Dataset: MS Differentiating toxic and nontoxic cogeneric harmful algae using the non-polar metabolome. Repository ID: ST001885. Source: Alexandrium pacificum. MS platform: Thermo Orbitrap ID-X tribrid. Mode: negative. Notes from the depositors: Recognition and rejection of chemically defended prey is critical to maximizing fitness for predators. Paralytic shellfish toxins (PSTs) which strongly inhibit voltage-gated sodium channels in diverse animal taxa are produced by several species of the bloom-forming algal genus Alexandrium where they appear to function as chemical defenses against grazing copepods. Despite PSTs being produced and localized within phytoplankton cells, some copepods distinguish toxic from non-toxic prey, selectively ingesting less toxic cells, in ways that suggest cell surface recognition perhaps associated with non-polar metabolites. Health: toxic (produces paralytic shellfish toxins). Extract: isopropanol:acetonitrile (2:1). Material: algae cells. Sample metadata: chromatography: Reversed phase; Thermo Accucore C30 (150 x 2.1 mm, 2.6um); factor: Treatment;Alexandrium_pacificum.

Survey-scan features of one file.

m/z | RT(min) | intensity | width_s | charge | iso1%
1004.558 | 2.77 | 8.6e5 | 4 | - | -
765.459 | 2.77 | 5.4e5 | 3 | 1 | 53
897.570 | 2.77 | 4.5e5 | 5 | 1 | 50
857.506 | 2.77 | 3.2e5 | 5 | 1 | 52
858.574 | 2.77 | 2.7e5 | 7 | - | -
1531.922 | 2.77 | 2.0e5 | 3 | 1 | 98
835.467 | 2.77 | 1.9e5 | 3 | - | -
791.407 | 2.77 | 1.7e5 | 7 | - | -
991.520 | 2.77 | 1.5e5 | 2 | - | -
1768.014 | 2.78 | 8.3e5 | 3 | 1 | 87
739.470 | 2.78 | 3.3e5 | 6 | - | -
564.471 | 2.78 | 2.1e5 | 8 | - | -
765.446 | 2.78 | 2.0e5 | 3 | - | -
851.564 | 2.78 | 1.5e5 | 8 | - | -
835.525 | 2.79 | 7.2e5 | 2 | 1 | 46
657.412 | 2.79 | 4.8e5 | 6 | - | -
735.436 | 2.79 | 2.5e5 | 3 | - | -
710.485 | 2.79 | 2.5e5 | 5 | - | -
713.464 | 2.79 | 2.2e5 | 9 | - | -
683.529 | 2.79 | 1.8e5 | 5 | - | -
751.536 | 2.79 | 1.4e5 | 3 | - | -
666.495 | 2.80 | 9.7e5 | 7 | 1 | 50
860.590 | 2.80 | 7.5e5 | 7 | 1 | 63
480.370 | 2.80 | 5.0e5 | 4 | 1 | 26
689.463 | 2.80 | 3.4e5 | 4 | 1 | 54
1465.971 | 2.80 | 2.3e5 | 10 | - | -
653.572 | 2.80 | 2.3e5 | 4 | - | -
1013.548 | 2.80 | 2.1e5 | 3 | - | -
765.552 | 2.80 | 1.5e5 | 4 | - | -
649.468 | 2.81 | 2.5e5 | 10 | 1 | 67
780.473 | 2.82 | 3.4e5 | 3 | - | -
656.466 | 2.82 | 2.2e5 | 4 | - | -
561.416 | 2.82 | 2.2e5 | 5 | - | -
510.462 | 2.82 | 2.1e5 | 10 | - | -
658.415 | 2.82 | 1.7e5 | 3 | - | -
833.509 | 2.83 | 5.1e5 | 4 | 1 | 43
862.548 | 2.83 | 4.6e5 | 3 | 1 | 44
541.412 | 2.83 | 3.8e5 | 7 | 1 | 33
451.416 | 2.83 | 3.0e5 | 3 | - | -
1771.030 | 2.83 | 3.0e5 | 7 | - | -
